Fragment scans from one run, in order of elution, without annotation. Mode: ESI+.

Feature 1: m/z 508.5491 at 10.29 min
#m/z	intensité
102.0883	0.03
182.9416	0.03
254.8779	0.04
256.2674	0.05
270.3166	0.04
284.2890	0.08
285.3018	0.08
295.9110	0.03
306.8948	0.06
308.8857	0.03
333.1661	0.03
388.1167	0.03
474.3224	0.03
477.3107	0.04
489.8132	0.03
499.8633	0.03
506.5844	0.03
508.5488	1.00

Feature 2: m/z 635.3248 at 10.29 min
#m/z	intensité
158.9642	0.20
210.1494	0.10
225.0705	0.10
226.9525	0.25
362.9275	0.40
430.9128	0.08
448.2214	0.09
460.2286	0.09
535.3126	0.13
561.2886	0.40
562.2883	0.14
563.2944	0.19
564.3048	0.08
607.2979	0.09
631.4221	0.10
632.3846	0.15
633.4052	0.15
635.3235	1.00

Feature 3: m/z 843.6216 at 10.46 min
#m/z	intensité
210.1495	0.22
211.1487	0.05
226.9527	0.09
232.1275	0.06
334.2364	0.13
335.2378	0.06
355.2621	0.05
434.2880	0.22
435.2884	0.09
492.2589	0.05
561.3889	0.14
562.3893	0.08
632.3898	0.05
635.8835	0.05
647.3990	0.11
688.4939	0.12
689.4869	0.05
843.6193	1.00

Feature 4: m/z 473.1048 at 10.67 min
#m/z	intensité
62.0474	0.08
128.1459	0.17
135.0653	0.09
172.1174	0.33
173.1199	0.09
200.9489	0.08
210.9207	0.09
226.9500	0.14
235.0904	0.07
286.0419	0.07
288.0306	0.14
301.2093	0.08
301.8940	0.07
362.9203	0.08
459.2968	0.08
471.1055	1.00
471.3260	0.16
473.1010	0.75

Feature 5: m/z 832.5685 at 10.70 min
#m/z	intensité
210.1469	0.12
226.9514	0.23
260.1263	0.12
268.1555	0.07
278.1481	0.09
352.7913	0.09
362.9293	0.13
364.1895	0.08
378.1918	0.08
438.5135	0.08
498.8969	0.09
512.2509	0.07
566.8850	0.08
624.7570	0.07
632.3838	1.00
633.3898	0.24
634.3984	0.11
832.5612	0.28

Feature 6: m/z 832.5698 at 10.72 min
#m/z	intensité
226.9519	0.13
237.0982	0.04
260.1258	0.04
363.1851	0.07
378.1849	0.06
379.1915	0.04
395.2489	0.09
494.5618	0.05
505.2888	0.04
632.3873	1.00
633.3901	0.40
634.3922	0.09
832.5660	0.58

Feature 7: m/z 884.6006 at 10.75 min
#m/z	intensité
210.1550	0.11
226.9500	0.27
260.1236	0.17
279.1388	0.10
306.8941	0.10
320.8673	0.12
378.1863	0.31
391.2744	0.09
395.2490	0.09
505.2942	0.16
545.1178	0.11
596.8190	0.11
632.3858	1.00
632.9164	0.10
633.3840	0.49
634.3947	0.12
808.3821	0.13
884.5947	0.38

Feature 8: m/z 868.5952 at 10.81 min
#m/z	intensité
158.9683	0.08
210.1489	0.12
226.9507	0.11
452.2528	0.05
459.2209	0.07
492.2340	0.05
498.8992	0.11
520.2309	0.07
533.2570	0.33
534.2596	0.15
566.8914	0.11
592.2676	0.50
592.8272	0.07
593.2751	1.00
594.2782	0.36
595.2856	0.09
850.5734	0.08
868.5933	0.06

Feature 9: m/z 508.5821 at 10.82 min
#m/z	intensité
158.9634	0.03
244.0111	0.02
256.2605	0.03
256.3034	0.02
299.9778	0.02
306.8974	0.08
308.8869	0.04
330.8588	0.02
335.2574	0.02
362.9239	0.02
371.1624	0.03
441.2936	0.03
442.3015	0.03
442.8727	0.03
460.9127	0.02
486.8563	0.02
506.5708	0.05
508.5803	1.00

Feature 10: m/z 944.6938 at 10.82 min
#m/z	intensité
225.0711	0.17
226.9508	0.34
333.2522	0.27
362.1913	0.21
502.3274	0.21
522.5978	0.32
544.3823	0.23
558.3834	0.18
574.3504	0.21
616.3939	0.54
618.4044	0.19
632.3940	0.21
634.4162	0.20
635.3986	0.21
649.3918	0.21
702.4371	0.34
941.6109	0.19
944.6902	1.00

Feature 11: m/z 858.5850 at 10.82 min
#m/z	intensité
210.1486	0.06
226.9528	0.09
260.1245	0.06
278.1405	0.08
294.9421	0.06
378.1900	0.07
395.2564	0.06
396.2667	0.05
430.9099	0.12
438.5027	0.05
505.2904	0.09
522.6134	0.06
566.6692	0.05
632.3889	1.00
633.3873	0.27
634.3892	0.11
838.8830	0.05
858.5798	0.39

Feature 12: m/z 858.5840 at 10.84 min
#m/z	intensité
226.9517	0.10
260.1234	0.04
378.1797	0.06
632.3874	1.00
633.3898	0.35
634.3920	0.07
858.5794	0.42

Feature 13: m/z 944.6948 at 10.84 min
#m/z	intensité
158.9678	0.14
220.1656	0.24
226.9501	0.28
262.1404	0.21
333.2473	0.21
389.2554	0.16
447.3109	0.17
522.6027	0.19
532.3678	0.14
545.3536	0.15
558.3909	0.31
559.3779	0.15
576.3508	0.16
616.3972	0.37
617.3950	0.24
632.3818	0.16
702.4350	0.26
944.6868	1.00

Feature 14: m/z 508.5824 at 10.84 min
#m/z	intensité
128.1453	0.04
226.9591	0.04
252.8782	0.04
257.2647	0.04
270.3100	0.08
271.3234	0.04
284.2933	0.04
284.3202	0.04
299.8983	0.04
303.9931	0.04
306.9011	0.05
371.1701	0.04
444.8582	0.04
479.1750	0.04
506.3482	0.04
506.5184	0.04
506.5688	0.04
508.5813	1.00

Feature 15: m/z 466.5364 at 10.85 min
#m/z	intensité
139.1411	0.06
172.1226	0.08
226.9516	0.13
287.8008	0.06
353.7896	0.06
411.9011	0.06
414.3688	0.06
427.2785	0.06
456.8387	0.07
463.5076	0.10
464.5148	0.09
466.5326	1.00

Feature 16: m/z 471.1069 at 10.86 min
#m/z	intensité
116.0537	0.12
117.0568	0.07
128.1432	0.11
172.1133	0.20
200.9451	0.11
212.1135	0.07
226.9482	0.16
288.0343	0.08
290.8142	0.07
422.2542	0.07
437.2682	0.08
466.8179	0.10
467.5464	0.15
468.3802	0.07
468.5330	0.14
469.2809	0.09
469.5409	0.10
471.1039	1.00

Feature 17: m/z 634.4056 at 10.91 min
#m/z	intensité
158.9635	0.12
210.1483	0.26
211.1514	0.05
223.0559	0.10
225.0724	0.46
226.0788	0.11
226.9501	0.31
232.1318	0.07
352.1729	0.18
353.1788	0.11
354.1777	0.06
362.9249	0.13
365.1990	0.06
430.9132	0.29
479.2702	0.10
498.9116	0.07
632.3847	0.24
634.3995	1.00

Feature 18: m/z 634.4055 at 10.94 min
#m/z	intensité
100.1127	0.06
156.1404	0.10
158.9641	0.19
210.1464	0.32
223.0570	0.08
225.0733	0.72
226.0771	0.11
226.9507	0.33
232.1241	0.07
338.3582	0.07
352.1741	0.16
353.1773	0.11
354.2726	0.06
362.9236	0.37
430.9113	0.36
479.2703	0.18
632.3837	0.16
634.4042	1.00

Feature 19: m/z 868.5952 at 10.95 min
#m/z	intensité
158.9647	0.07
226.9524	0.20
250.1457	0.04
362.2729	0.06
430.9158	0.06
462.3124	0.07
533.2529	0.45
534.2579	0.18
592.2665	0.44
593.2758	1.00
594.2796	0.20
595.2766	0.05

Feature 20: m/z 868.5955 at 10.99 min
#m/z	intensité
210.1496	0.11
226.9495	0.25
362.2648	0.14
362.9300	0.06
363.2731	0.06
462.3153	0.21
533.2499	0.57
534.2562	0.27
566.8836	0.06
589.4126	0.10
592.2653	0.59
593.2711	1.00
594.2776	0.39
595.2809	0.06
647.3931	0.07
716.5110	0.10
717.5175	0.06
868.5878	0.06

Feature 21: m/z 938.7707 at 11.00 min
#m/z	intensité
158.9656	0.37
226.9503	1.00
262.1439	0.27
264.1547	0.37
333.2439	0.43
363.2300	0.22
389.2406	0.26
430.9132	0.28
445.2995	0.36
489.2982	0.34
498.9040	0.32
523.6177	0.24
544.3813	0.24
558.3839	0.62
574.3821	0.25
616.3903	0.42
634.8727	0.33
872.6406	0.45

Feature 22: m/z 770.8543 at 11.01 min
#m/z	intensité
158.9598	0.14
210.1495	0.10
226.9521	1.00
227.9496	0.10
227.9736	0.10
234.1378	0.09
268.1527	0.10
323.2890	0.11
362.9238	0.20
419.3059	0.10
430.9156	0.35
472.9175	0.10
498.9019	0.32
566.8885	0.15
632.3792	0.12
634.8684	0.10
702.8625	0.16
770.8597	0.10

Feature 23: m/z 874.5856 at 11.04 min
#m/z	intensité
226.9521	0.07
362.2607	0.07
460.2245	0.06
462.3204	0.07
491.2367	0.04
533.2525	0.59
534.2589	0.20
566.8948	0.05
592.2659	0.47
592.3362	0.04
593.2747	0.97
594.2780	0.44
595.2808	0.12
871.5730	1.00
871.6447	0.27
872.5752	0.64
872.6595	0.19

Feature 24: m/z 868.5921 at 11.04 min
#m/z	intensité
210.1502	0.05
226.9518	0.17
362.2643	0.09
462.3217	0.06
520.2396	0.06
528.4392	0.04
533.2543	0.56
534.2574	0.16
535.2666	0.06
565.2863	0.08
589.4190	0.05
592.2693	0.42
593.2764	1.00
594.2770	0.40
595.2755	0.10
716.5204	0.05
866.6323	0.04
868.6025	0.05

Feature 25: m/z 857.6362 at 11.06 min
#m/z	intensité
158.9650	0.12
210.1510	0.21
226.9514	0.32
243.9386	0.10
362.2693	0.21
365.1670	0.09
451.2628	0.14
462.3157	0.20
463.3155	0.12
494.5591	0.09
575.4025	0.09
632.3843	0.39
633.3978	0.18
634.3919	0.15
701.8069	0.09
702.5089	0.15
853.5329	0.11
857.6306	1.00

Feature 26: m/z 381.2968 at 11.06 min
#m/z	intensité
118.9984	0.05
121.9695	0.06
124.9839	0.09
156.9967	0.07
172.1183	0.06
173.1113	0.06
217.1006	0.08
230.0914	0.05
231.1230	0.05
234.1059	0.05
243.9442	0.09
259.1452	0.13
273.1643	0.08
315.2105	0.17
342.2216	1.00
343.2244	0.23
344.2193	0.09
381.2975	0.09

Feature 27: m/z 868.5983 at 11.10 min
#m/z	intensité
158.9630	0.06
210.1483	0.05
226.9512	0.15
362.2728	0.08
362.9210	0.04
430.9142	0.14
462.3160	0.08
533.2542	0.61
534.2569	0.17
565.2817	0.04
592.2694	0.56
593.2761	1.00
594.2769	0.41
595.2726	0.11

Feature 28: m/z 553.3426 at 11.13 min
#m/z	intensité
226.9551	0.06
269.2133	0.04
352.8910	0.06
441.2161	0.15
442.2194	0.04
497.2768	1.00
498.2820	0.32
499.2841	0.08
550.6240	0.05
551.6276	0.07

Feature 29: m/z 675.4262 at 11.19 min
#m/z	intensité
146.1183	0.10
151.0368	0.08
158.9679	0.09
159.9657	0.08
226.9551	0.22
232.8984	0.08
244.9197	0.08
268.8540	0.08
362.9271	0.09
420.8889	0.08
472.9198	0.08
492.7631	0.09
512.1242	0.09
539.7834	0.09
563.4340	0.09
583.8739	0.09
672.5232	0.09
675.4186	1.00

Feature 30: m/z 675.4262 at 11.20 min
#m/z	intensité
145.0967	0.09
146.1173	0.11
200.9521	0.13
226.9488	0.17
244.9328	0.12
247.9636	0.08
252.8800	0.12
265.9743	0.08
276.1980	0.08
336.9285	0.10
352.3583	0.10
404.9278	0.08
419.1849	0.10
449.9070	0.08
488.8260	0.08
571.8618	0.08
633.0284	0.10
675.4201	1.00

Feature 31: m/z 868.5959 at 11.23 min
#m/z	intensité
158.9674	0.07
226.9507	0.08
430.9057	0.04
462.3209	0.04
498.9036	0.05
519.2338	0.05
528.4435	0.05
533.2563	0.54
534.2565	0.15
566.8976	0.04
592.2686	0.53
593.2755	1.00
594.2786	0.29
595.2759	0.10
632.3921	0.08
634.8715	0.05
716.5163	0.04
868.5884	0.09

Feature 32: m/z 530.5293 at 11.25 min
#m/z	intensité
190.9688	0.07
196.8106	0.09
226.9513	0.67
227.9565	0.08
263.1121	0.10
307.8015	0.10
329.2065	0.10
362.9249	0.10
376.3763	0.08
384.9580	0.07
391.4755	0.07
417.2466	0.07
430.9027	0.09
497.8084	0.08
515.5126	0.07
518.0870	0.10
528.5469	0.17
530.5244	1.00

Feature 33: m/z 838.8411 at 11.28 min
#m/z	intensité
104.9325	0.10
158.9624	0.32
163.0381	0.09
226.9495	1.00
262.9010	0.10
294.9382	0.14
335.2413	0.12
362.9258	0.36
364.8875	0.09
387.2400	0.08
430.9109	0.24
498.8983	0.16
524.8245	0.08
566.8882	0.42
634.8680	0.18
638.9119	0.09
702.8586	0.24
770.8442	0.12

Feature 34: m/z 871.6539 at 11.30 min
#m/z	intensité
210.1484	0.14
232.1291	0.03
362.2648	0.15
363.2675	0.04
451.2386	0.03
462.3165	0.22
463.3203	0.05
533.2510	0.07
534.2542	0.02
589.4156	0.10
590.4210	0.03
592.2625	0.06
593.2712	0.14
594.2739	0.05
647.3935	0.05
716.5115	0.06
717.5166	0.03
871.6454	1.00

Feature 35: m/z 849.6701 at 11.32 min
#m/z	intensité
156.1380	0.06
158.9655	0.04
168.1362	0.05
196.1365	0.05
210.1485	1.00
211.1522	0.09
226.9506	0.06
228.1590	0.07
322.2740	0.25
323.2771	0.07
422.3289	0.06
549.4244	0.74
550.4293	0.27
551.4364	0.09
618.3724	0.12
846.5820	0.06
849.6668	0.04

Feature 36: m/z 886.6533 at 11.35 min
#m/z	intensité
107.9699	0.08
158.9659	0.12
210.1408	0.08
226.9513	0.28
235.1024	0.07
262.1392	0.12
298.9305	0.08
376.2742	0.08
402.3711	0.17
464.3520	0.08
474.3019	0.10
495.5664	0.08
532.3923	0.08
617.3889	0.10
633.4491	0.17
730.5667	0.08
759.5513	0.17
886.6492	1.00

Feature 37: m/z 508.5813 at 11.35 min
#m/z	intensité
226.9560	0.41
243.2839	0.30
254.2800	1.00
256.2657	0.32
266.2883	0.29
284.2878	0.54
284.3268	0.33
335.2097	0.29
336.8040	0.29
352.8018	0.31
362.9449	0.29
373.7047	0.29
465.3776	0.34
468.9437	0.37
471.1142	0.47
474.3120	0.35
506.5226	0.31
506.5641	0.72

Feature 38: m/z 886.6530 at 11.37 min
#m/z	intensité
210.1498	0.08
226.9520	0.20
262.1404	0.21
263.1409	0.08
306.9047	0.06
362.1931	0.14
402.3797	0.08
430.9118	0.07
476.3363	0.07
477.3368	0.08
604.4824	0.06
616.3928	0.09
617.3893	0.07
632.3870	0.08
632.4480	0.09
731.5253	0.06
760.5493	0.08
886.6486	1.00

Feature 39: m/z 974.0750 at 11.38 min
#m/z	intensité
158.9630	0.05
226.9515	0.37
294.9359	0.05
362.9217	0.10
430.9197	0.13
439.5098	0.06
467.5101	0.05
494.5645	1.00
495.5677	0.27
496.5609	0.11
498.9030	0.06
566.8807	0.17
616.4224	0.05
634.8748	0.13
649.4517	0.06
702.8693	0.12
770.8699	0.06
838.8250	0.08

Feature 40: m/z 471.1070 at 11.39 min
#m/z	intensité
116.0521	0.13
135.0537	0.07
158.9696	0.05
172.1138	0.12
173.1189	0.10
173.1373	0.06
210.0687	0.06
270.9826	0.06
276.1442	0.06
354.3551	0.06
358.3603	0.06
387.9509	0.06
404.9026	0.05
434.7118	0.06
467.5443	0.06
468.3020	0.07
468.5396	0.10
471.1043	1.00

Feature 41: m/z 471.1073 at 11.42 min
#m/z	intensité
116.0530	0.12
117.0521	0.05
128.1429	0.13
132.9821	0.04
147.1241	0.05
158.9651	0.05
172.1152	0.16
178.9917	0.05
200.9595	0.06
226.9533	0.20
269.0004	0.06
333.8443	0.05
468.3044	0.05
468.7881	0.05
469.2623	0.06
469.3739	0.06
469.4822	0.05
471.1040	1.00

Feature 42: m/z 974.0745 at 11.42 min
#m/z	intensité
158.9654	0.06
226.9499	0.46
294.9370	0.06
362.9248	0.09
430.9146	0.05
494.5642	1.00
495.5658	0.38
496.5695	0.14
566.8861	0.06
593.8122	0.04
702.8671	0.12
770.8484	0.05
838.8373	0.09

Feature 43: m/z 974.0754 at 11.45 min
#m/z	intensité
133.9921	0.05
226.9532	0.22
255.2145	0.05
294.9377	0.06
362.9278	0.16
364.1069	0.05
430.9171	0.09
446.9310	0.05
494.5649	1.00
495.5696	0.47
496.5724	0.10
498.8978	0.05
566.8937	0.09
634.8681	0.06
634.9005	0.05
702.8696	0.11
770.8610	0.08
772.8601	0.05

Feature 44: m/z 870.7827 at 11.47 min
#m/z	intensité
226.9525	0.62
362.2699	0.20
362.9303	0.19
430.9162	0.23
533.2614	0.52
534.2546	0.27
566.8983	0.19
592.2712	0.63
593.2752	1.00
594.2786	0.29
632.3880	0.23
632.4505	0.18
634.8831	0.21
702.8677	0.22
716.5146	0.28
851.5671	0.24
868.5872	0.27
868.6093	0.35

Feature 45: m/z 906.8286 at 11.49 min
#m/z	intensité
158.9611	0.09
210.1472	0.12
226.9506	1.00
283.2704	0.08
359.8874	0.09
362.9241	0.36
430.9192	0.16
498.8998	0.13
536.9555	0.08
544.2578	0.08
566.8903	0.14
634.8706	0.34
702.8627	0.11
733.5333	0.08
770.8380	0.19
771.8476	0.13
838.8389	0.11
903.5593	0.14

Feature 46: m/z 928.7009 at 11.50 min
#m/z	intensité
226.9531	0.33
262.1401	0.14
310.1624	0.12
395.2523	0.13
430.9138	0.12
453.5219	0.12
489.2894	0.12
494.5684	0.28
616.3856	0.12
632.3863	1.00
633.3925	0.39
674.4879	0.12
678.4174	0.12
728.8162	0.15
860.5961	0.26
861.5974	0.18
862.6038	0.13
928.6973	0.63

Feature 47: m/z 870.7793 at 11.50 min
#m/z	intensité
210.1474	0.12
226.9492	0.74
362.2636	0.32
430.9171	0.23
462.3179	0.27
463.3258	0.13
533.2562	0.41
534.2574	0.20
535.2579	0.09
566.8818	0.16
589.4161	0.13
592.2653	0.38
593.2722	1.00
594.2749	0.59
595.2828	0.12
647.4000	0.11
702.8517	0.13
868.5873	0.17

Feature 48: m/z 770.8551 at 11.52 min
#m/z	intensité
158.9627	0.32
226.8005	0.10
226.9511	1.00
282.9831	0.09
291.1978	0.10
292.1938	0.11
294.9354	0.10
362.9266	0.41
383.2185	0.11
430.9120	0.29
431.9282	0.15
494.5678	0.09
498.8976	0.36
498.9529	0.09
499.0451	0.10
566.8891	0.30
634.8819	0.23
702.8635	0.18

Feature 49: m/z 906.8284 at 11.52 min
#m/z	intensité
158.9662	0.19
200.9535	0.12
210.1487	0.13
226.9512	1.00
227.9686	0.10
294.9398	0.10
310.1590	0.11
362.9251	0.12
430.9191	0.14
441.3312	0.10
498.9102	0.11
566.8898	0.10
583.4321	0.10
634.8720	0.27
702.8582	0.13
770.8411	0.34
838.8199	0.17
888.0464	0.13

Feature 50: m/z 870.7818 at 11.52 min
#m/z	intensité
158.9623	0.24
226.9522	1.00
362.2664	0.17
362.9243	0.57
430.9145	0.21
498.8939	0.17
533.2612	0.32
534.2671	0.20
566.8898	0.30
592.2741	0.51
593.2773	0.81
594.2874	0.51
595.2891	0.21
648.3611	0.20
702.8615	0.32
716.5151	0.47
850.5825	0.19
868.5869	0.27

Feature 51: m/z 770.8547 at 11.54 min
#m/z	intensité
128.9444	0.08
158.9637	0.34
226.9517	1.00
294.9365	0.11
306.9854	0.10
357.1563	0.08
362.9264	0.28
394.3402	0.08
422.8764	0.08
430.9130	0.33
472.9185	0.10
498.8978	0.28
511.5713	0.10
563.8697	0.08
566.8909	0.31
634.8705	0.13
702.8647	0.10
767.7234	0.08

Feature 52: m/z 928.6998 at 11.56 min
#m/z	intensité
210.1485	0.04
226.9509	0.05
262.1410	0.12
362.1952	0.06
430.9112	0.05
452.5170	0.04
489.2936	0.10
491.3137	0.05
494.5704	0.06
500.9438	0.04
575.4374	0.04
616.3908	0.09
617.3953	0.05
618.3929	0.04
632.3867	0.11
633.3903	0.06
647.4063	0.12
928.6950	1.00

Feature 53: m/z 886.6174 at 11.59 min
#m/z	intensité
378.1888	0.05
505.2881	0.04
632.3879	1.00
633.3910	0.33
634.3934	0.07
886.6129	0.49

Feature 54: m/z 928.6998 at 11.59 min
#m/z	intensité
226.9527	0.04
262.1400	0.12
263.1490	0.05
362.1912	0.07
474.2854	0.04
489.2910	0.06
490.3057	0.04
574.4403	0.05
616.3898	0.10
617.3864	0.05
632.3892	0.05
633.3837	0.05
647.3956	0.05
674.4923	0.04
675.5069	0.05
801.5969	0.05
926.6732	0.03
928.6937	1.00

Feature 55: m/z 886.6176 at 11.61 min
#m/z	intensité
395.2481	0.05
505.2860	0.05
632.3867	1.00
633.3899	0.32
634.3942	0.05
886.6136	0.38

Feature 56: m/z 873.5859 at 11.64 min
#m/z	intensité
226.9516	0.22
362.9260	0.10
430.9122	0.12
459.2131	0.06
462.3164	0.12
533.2542	0.22
534.2574	0.17
589.4109	0.06
592.2679	0.22
593.2761	0.72
594.2798	0.27
598.8368	0.08
618.3809	0.09
647.4117	0.11
648.3492	0.07
871.5747	1.00
871.6389	0.27
873.5790	0.26

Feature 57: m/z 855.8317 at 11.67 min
#m/z	intensité
158.9644	0.05
210.1490	0.05
226.9517	0.13
236.0909	0.08
242.9225	0.04
250.1424	0.10
260.1267	0.07
268.1491	0.05
278.1315	0.07
378.1873	0.12
395.2498	0.08
430.9099	0.06
505.2912	0.11
519.3310	0.06
632.3896	1.00
633.3904	0.35
719.8616	0.04
853.5285	0.05

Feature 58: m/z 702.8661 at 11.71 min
#m/z	intensité
158.9626	0.21
224.1759	0.09
226.9506	0.77
265.9573	0.10
270.8939	0.09
360.8811	0.09
362.9265	0.37
363.9334	0.09
406.8950	0.09
430.9131	1.00
431.9071	0.11
432.9045	0.14
432.9322	0.11
494.5585	0.12
498.8983	0.24
566.8995	0.19
634.8778	0.14
699.7295	0.09

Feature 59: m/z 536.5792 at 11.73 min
#m/z	intensité
146.1143	0.03
158.9626	0.03
200.9567	0.03
226.9496	0.07
265.9603	0.04
270.2815	0.03
272.1399	0.03
284.2965	0.12
332.2388	0.03
468.9432	0.04
492.5464	0.04
533.5643	0.03
533.8339	0.06
534.3112	0.03
534.5586	0.06
534.5881	0.06
534.6517	0.03
536.5743	1.00

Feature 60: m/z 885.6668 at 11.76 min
#m/z	intensité
210.1511	0.11
211.1519	0.08
226.9517	0.17
250.1421	0.08
268.1501	0.07
324.1379	0.08
376.2804	0.25
395.2504	0.08
476.3322	0.25
505.2893	0.07
603.4274	0.09
609.2778	0.07
632.3858	0.59
633.3895	0.24
634.3918	0.10
730.5307	0.11
882.6058	0.08
885.6649	1.00

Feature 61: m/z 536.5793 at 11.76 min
#m/z	intensité
198.1559	0.04
226.9527	0.15
257.3011	0.06
258.8870	0.06
270.3264	0.04
284.2948	0.10
285.2957	0.04
425.9633	0.05
450.5436	0.05
471.7874	0.04
489.8163	0.04
492.5493	0.06
533.3361	0.05
533.5488	0.06
533.8248	0.07
534.3354	0.05
534.5679	0.11
536.5741	1.00

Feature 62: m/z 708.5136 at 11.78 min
#m/z	intensité
226.9475	0.14
439.1962	0.25
440.2045	0.13
494.5716	0.21
495.2646	1.00
496.2697	0.35
508.1548	0.13
551.3321	0.35
552.3325	0.44
553.3309	0.13
583.9027	0.11
607.3911	0.30
608.3989	0.12
663.4527	0.87
664.4553	0.52
665.4542	0.13
704.8030	0.12
708.5078	0.94

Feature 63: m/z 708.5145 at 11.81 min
#m/z	intensité
158.9660	0.09
383.1457	0.11
439.2004	0.27
440.2044	0.14
441.2081	0.07
495.2647	1.00
496.2686	0.27
497.2724	0.10
551.3267	0.36
552.3282	0.24
607.3903	0.18
608.3956	0.07
663.4528	0.88
664.4582	0.49
665.4521	0.09
666.4504	0.08
705.8085	0.07
708.5112	0.63

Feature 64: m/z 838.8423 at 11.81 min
#m/z	intensité
134.0932	0.07
158.9639	0.16
173.0823	0.07
175.1232	0.11
177.1414	0.07
178.1090	0.10
180.1067	0.07
226.9521	1.00
294.9379	0.06
362.9261	0.15
363.9316	0.07
430.9070	0.16
431.9243	0.07
498.9088	0.14
566.8895	0.20
634.8829	0.12
702.8621	0.40
770.8427	0.14

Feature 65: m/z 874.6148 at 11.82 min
#m/z	intensité
210.1490	0.26
226.9518	0.38
350.3025	0.32
378.1926	0.15
450.3636	0.20
471.1086	0.11
533.2565	0.14
577.4579	0.25
578.4606	0.19
592.2720	0.35
593.2689	0.48
594.2815	0.12
632.3866	1.00
633.3868	0.42
634.3940	0.14
871.5741	0.22
872.5778	0.21
874.6147	0.32

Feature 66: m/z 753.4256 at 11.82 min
#m/z	intensité
94.0624	0.05
111.0923	0.04
158.9628	0.07
226.9490	0.10
310.8432	0.04
352.9030	0.04
430.9107	0.05
466.4819	0.05
509.4207	0.04
685.4335	1.00
686.4382	0.45
687.4425	0.14
688.4376	0.05
749.5193	0.06
749.7403	0.05
751.4997	0.04

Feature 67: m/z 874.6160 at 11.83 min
#m/z	intensité
210.1480	0.25
217.1052	0.17
226.9525	0.62
350.3075	0.36
395.2567	0.16
430.9089	0.20
534.2589	0.25
577.4540	0.29
592.2654	0.20
593.2759	0.41
594.2759	0.20
632.3891	1.00
633.3947	0.50
634.3867	0.18
646.4083	0.30
871.5705	0.51
872.5803	0.21
874.6108	0.36

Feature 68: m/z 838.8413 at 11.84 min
#m/z	intensité
138.1687	0.08
158.9665	0.07
173.0792	0.11
175.1218	0.11
177.1419	0.10
226.9025	0.08
226.9511	1.00
294.9346	0.14
362.9259	0.12
410.1143	0.07
430.9116	0.12
498.9010	0.12
566.8879	0.21
567.8957	0.08
634.8809	0.29
702.8633	0.15
703.8514	0.09
770.8422	0.11

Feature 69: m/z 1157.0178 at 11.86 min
#m/z	intensité
226.9507	0.06
362.9244	0.05
494.5652	1.00
495.5670	0.27
496.5668	0.06
498.9029	0.07
1157.0045	0.07

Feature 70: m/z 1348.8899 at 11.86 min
#m/z	intensité
226.9492	0.15
281.0376	0.07
297.0994	0.08
298.0332	0.09
306.8872	0.08
363.9279	0.08
498.9006	0.08
566.8758	0.11
634.8909	0.14
685.4334	1.00
685.6033	0.09
686.4362	0.74
687.4424	0.32
688.4401	0.13
689.4652	0.09
726.4662	0.09
1017.3215	0.10
1348.8868	0.16

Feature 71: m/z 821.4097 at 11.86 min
#m/z	intensité
137.1108	0.10
146.1160	0.17
155.1616	0.09
159.9632	0.10
161.1085	0.35
163.1201	0.19
164.1437	0.11
214.0190	0.13
226.9490	0.30
265.9639	0.09
294.9393	0.11
430.9120	0.14
472.9004	0.10
488.3461	0.11
685.4322	1.00
685.6867	0.11
686.4432	0.34
687.4346	0.09

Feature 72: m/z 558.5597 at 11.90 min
#m/z	intensité
158.9614	0.05
226.9497	0.06
284.9145	0.02
352.8972	0.04
362.9248	0.02
404.3301	0.02
420.8737	0.05
422.8919	0.03
425.1213	0.03
444.8960	0.03
490.9576	0.03
554.8711	0.03
555.3420	0.03
555.3748	0.03
555.5897	0.03
555.8503	0.03
556.3864	0.02
558.5573	1.00

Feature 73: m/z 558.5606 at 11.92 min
#m/z	intensité
158.9657	0.03
226.9540	0.05
227.1815	0.03
272.8934	0.03
286.9243	0.02
288.9608	0.02
290.3598	0.03
303.2482	0.02
315.0584	0.02
352.8966	0.04
362.9224	0.02
420.8924	0.03
422.8192	0.02
555.3463	0.02
555.8526	0.02
556.3541	0.03
556.5403	0.04
558.5590	1.00

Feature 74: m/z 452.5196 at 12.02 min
#m/z	intensité
178.9921	0.06
226.9552	0.05
242.2828	0.06
295.1029	0.06
318.9915	0.06
327.8429	0.06
346.0424	0.06
349.1556	0.06
372.9553	0.07
382.9651	0.07
383.0123	0.05
410.9850	0.06
423.3671	0.07
430.9234	0.07
450.2555	0.06
452.5173	1.00

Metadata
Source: Cyanobacteria
Mass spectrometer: maXis
Preparation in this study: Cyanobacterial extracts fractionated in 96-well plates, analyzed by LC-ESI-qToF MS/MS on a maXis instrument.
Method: LC-ESI-qToF MS/MS, maXis
Study: Cyanobacteria
Repository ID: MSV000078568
